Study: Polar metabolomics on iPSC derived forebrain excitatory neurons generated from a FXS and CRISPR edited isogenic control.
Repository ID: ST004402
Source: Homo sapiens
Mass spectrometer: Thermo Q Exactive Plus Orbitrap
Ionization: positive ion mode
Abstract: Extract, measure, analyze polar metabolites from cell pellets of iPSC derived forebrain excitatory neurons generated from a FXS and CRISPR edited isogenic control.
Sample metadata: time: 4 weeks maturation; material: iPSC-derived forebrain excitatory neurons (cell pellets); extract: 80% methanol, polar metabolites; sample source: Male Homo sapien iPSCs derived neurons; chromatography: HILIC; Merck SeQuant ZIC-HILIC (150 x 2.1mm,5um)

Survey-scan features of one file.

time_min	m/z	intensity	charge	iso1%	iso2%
6.19	154.123	4.9e4	-	-	-
6.19	428.275	4.6e4	-	-	-
6.19	161.092	3.6e4	-	-	-
6.22	114.066	1.7e5	-	-	-
6.22	462.076	1.7e5	-	-	-
6.22	168.149	1.4e5	-	-	-
6.22	100.076	1.3e5	-	-	-
6.22	284.206	5.6e4	-	-	-
6.22	123.067	5.5e4	-	-	-
6.22	446.167	5.1e4	-	-	-
6.22	159.149	5.0e4	-	-	-
6.22	284.197	4.7e4	-	-	-
6.22	172.169	4.1e4	-	-	-
6.22	184.181	4.0e4	-	-	-
6.22	130.098	3.9e4	-	-	-
6.22	178.072	3.7e4	-	-	-
6.22	98.080	3.7e4	-	-	-
6.22	288.191	3.5e4	-	-	-
6.22	196.108	3.2e4	-	-	-
6.24	99.056	1.9e5	-	-	-
6.24	129.066	1.3e5	-	-	-
6.24	85.077	1.3e5	-	-	-
6.24	138.055	1.2e5	-	-	-
6.24	139.087	1.1e5	-	-	-
6.24	161.096	1.0e5	-	-	-
6.24	99.092	1.0e5	-	-	-
6.24	128.082	1.0e5	-	-	-
6.24	173.071	9.6e4	-	-	-
6.24	118.091	9.0e4	-	-	-
6.24	185.071	7.3e4	-	-	-
6.24	145.076	6.8e4	-	-	-
6.24	477.163	6.0e4	-	-	-
6.24	138.091	5.8e4	-	-	-
6.24	222.098	4.9e4	-	-	-
6.24	133.079	4.8e4	-	-	-
6.24	179.118	4.6e4	-	-	-
6.24	228.196	4.4e4	-	-	-
6.24	198.149	4.2e4	-	-	-
6.24	99.067	3.7e4	-	-	-
6.24	131.061	3.5e4	-	-	-
6.24	71.061	3.4e4	-	-	-
6.26	112.051	4.0e5	-	-	-
6.26	145.134	2.6e5	-	-	-
6.26	143.082	2.1e5	-	-	-
6.26	148.097	1.6e5	-	-	-
6.26	101.071	1.3e5	-	-	-
6.26	89.108	1.2e5	-	-	-
6.26	118.083	9.6e4	-	-	-
6.26	244.092	9.6e4	-	-	-
6.26	194.103	8.6e4	-	-	-
6.26	155.081	7.4e4	-	-	-
6.26	268.104	6.9e4	-	-	-
6.26	244.059	6.4e4	-	-	-
6.26	103.087	6.0e4	-	-	-
6.26	213.066	5.8e4	-	-	-
6.26	83.086	5.1e4	-	-	-
6.26	150.128	4.2e4	-	-	-
6.26	154.134	3.7e4	-	-	-
6.26	212.081	3.7e4	-	-	-
6.26	214.082	3.2e4	-	-	-
6.29	97.076	4.7e5	-	-	-
6.29	111.056	3.6e5	-	-	-
6.29	169.076	3.6e5	-	-	-
6.29	228.086	2.4e5	-	-	-
6.29	183.092	2.4e5	-	-	-
6.29	207.101	2.0e5	-	-	-
6.29	266.074	1.9e5	-	-	-
6.29	199.086	1.3e5	-	-	-
6.29	176.092	1.3e5	-	-	-
6.29	149.082	1.1e5	-	-	-
6.29	166.098	9.2e4	-	-	-
6.29	150.103	7.7e4	-	-	-
6.29	126.055	7.2e4	-	-	-
6.29	116.107	7.1e4	-	-	-
6.29	141.051	7.1e4	-	-	-
6.29	167.082	6.8e4	-	-	-
6.29	180.138	6.6e4	-	-	-
6.29	212.033	6.3e4	-	-	-
6.29	137.059	6.2e4	-	-	-
6.29	191.081	5.1e4	-	-	-
6.29	192.138	5.0e4	-	-	-
6.29	161.071	4.8e4	-	-	-
6.29	115.964	4.4e4	-	-	-
6.29	192.102	4.4e4	-	-	-
6.29	82.014	4.1e4	-	-	-
6.29	231.134	3.9e4	-	-	-
6.29	178.097	3.9e4	-	-	-
6.29	158.040	3.8e4	-	-	-
6.29	108.056	3.7e4	-	-	-
6.29	144.113	3.7e4	-	-	-
6.29	184.133	3.1e4	-	-	-
6.31	109.076	2.0e5	-	-	-
6.31	89.080	1.5e5	-	-	-
6.31	160.060	1.4e5	-	-	-
6.31	220.133	1.0e5	-	-	-
6.31	144.927	9.0e4	-	-	-
6.31	137.984	6.1e4	-	-	-
6.31	166.123	4.6e4	-	-	-
6.31	150.027	4.1e4	-	-	-
6.31	90.055	3.7e4	-	-	-
6.31	156.138	3.5e4	-	-	-
6.34	231.097	4.1e5	1	9	-
6.34	157.061	3.5e5	-	-	-
6.34	162.112	3.1e5	-	-	-
6.34	170.092	6.4e4	-	-	-
6.34	202.922	5.1e4	-	-	-
6.34	162.103	4.1e4	-	-	-
6.34	120.056	4.0e4	-	-	-
6.34	99.075	3.8e4	-	-	-
6.36	222.112	9.4e4	-	-	-
6.36	165.102	5.6e4	-	-	-
6.36	234.918	4.6e4	-	-	-
6.39	193.118	2.6e5	-	-	-
6.39	282.119	2.6e5	1	30	-
6.39	72.045	6.1e4	-	-	-
6.39	186.944	5.1e4	-	-	-
6.39	122.006	4.2e4	-	-	-
6.39	203.184	3.6e4	-	-	-
6.39	162.929	3.5e4	-	-	-
6.41	405.199	9.7e4	-	-	-
6.41	154.050	3.7e4	-	-	-
6.43	146.980	2.1e5	-	-	-
6.43	220.040	1.5e5	-	-	-
6.43	187.108	1.4e5	-	-	-
6.43	75.056	5.3e4	-	-	-
6.43	166.975	5.1e4	-	-	-
6.43	105.066	4.4e4	-	-	-
6.43	203.121	3.6e4	-	-	-
6.46	81.045	4.7e5	1	9	-
6.46	152.057	2.2e5	-	-	-
6.46	150.077	1.4e5	-	-	-
6.46	164.930	8.0e4	-	-	-
6.46	416.373	5.4e4	-	-	-
6.46	252.144	4.3e4	-	-	-
6.46	112.112	4.1e4	-	-	-
6.48	144.982	4.9e5	-	-	-
6.48	107.061	4.8e5	-	-	-
6.48	147.076	3.4e5	-	-	-
6.48	174.039	2.5e5	-	-	-
6.48	221.074	9.0e4	-	-	-
6.48	237.052	8.2e4	-	-	-
6.48	142.097	7.5e4	-	-	-
6.48	388.342	5.9e4	-	-	-
6.48	227.086	5.9e4	-	-	-
6.48	423.183	4.7e4	-	-	-
6.48	220.925	4.6e4	-	-	-
6.48	206.129	4.4e4	-	-	-
6.48	180.113	3.8e4	-	-	-
6.48	96.056	3.7e4	-	-	-
6.48	196.133	3.0e4	-	-	-
6.51	115.123	3.8e5	1	11	-
6.51	212.087	1.4e5	-	-	-
6.51	202.043	9.3e4	-	-	-
6.51	250.093	7.5e4	-	-	-
6.51	223.154	6.4e4	-	-	-
6.51	156.102	5.4e4	-	-	-
6.51	190.012	4.9e4	-	-	-
6.51	133.101	4.7e4	-	-	-
6.51	170.081	4.6e4	-	-	-
6.51	129.055	4.4e4	-	-	-
6.51	232.170	4.3e4	-	-	-
6.51	272.185	3.8e4	-	-	-
6.51	116.118	2.9e4	-	-	-
6.53	113.071	3.5e5	-	-	-
6.53	189.123	1.4e5	-	-	-
6.53	232.118	1.2e5	-	-	-
6.53	170.065	9.8e4	-	-	-
6.53	244.079	9.0e4	-	-	-
6.53	223.074	7.9e4	-	-	-
6.53	260.112	6.9e4	-	-	-
6.53	245.161	6.6e4	-	-	-
6.53	137.071	6.1e4	-	-	-
6.53	335.086	4.6e4	-	-	-
6.53	142.123	4.5e4	-	-	-
6.53	161.092	4.1e4	-	-	-
6.55	182.085	3.5e5	1	11	-
6.55	129.102	3.2e5	-	-	-
6.55	198.080	2.2e5	-	-	-
6.55	214.099	1.9e5	-	-	-
6.55	146.081	1.4e5	-	-	-
6.55	212.106	1.4e5	-	-	-
6.55	240.142	8.4e4	-	-	-
6.55	115.050	8.2e4	-	-	-
6.55	89.071	7.0e4	-	-	-
6.55	106.053	6.9e4	-	-	-
6.55	761.588	6.3e4	-	-	-
6.55	150.066	5.5e4	-	-	-
6.55	183.160	4.3e4	-	-	-
6.55	236.164	3.8e4	-	-	-
6.58	356.217	2.3e5	1	29	-
6.58	166.072	1.8e5	-	-	-
6.58	271.129	1.3e5	-	-	-
6.58	336.120	1.2e5	-	-	-
6.58	72.087	1.2e5	-	-	-
6.58	118.072	1.1e5	-	-	-
6.58	734.568	1.1e5	-	-	-
6.58	418.177	9.6e4	-	-	-
6.58	373.138	8.5e4	-	-	-
6.58	203.223	8.1e4	-	-	-
6.58	285.147	7.8e4	-	-	-
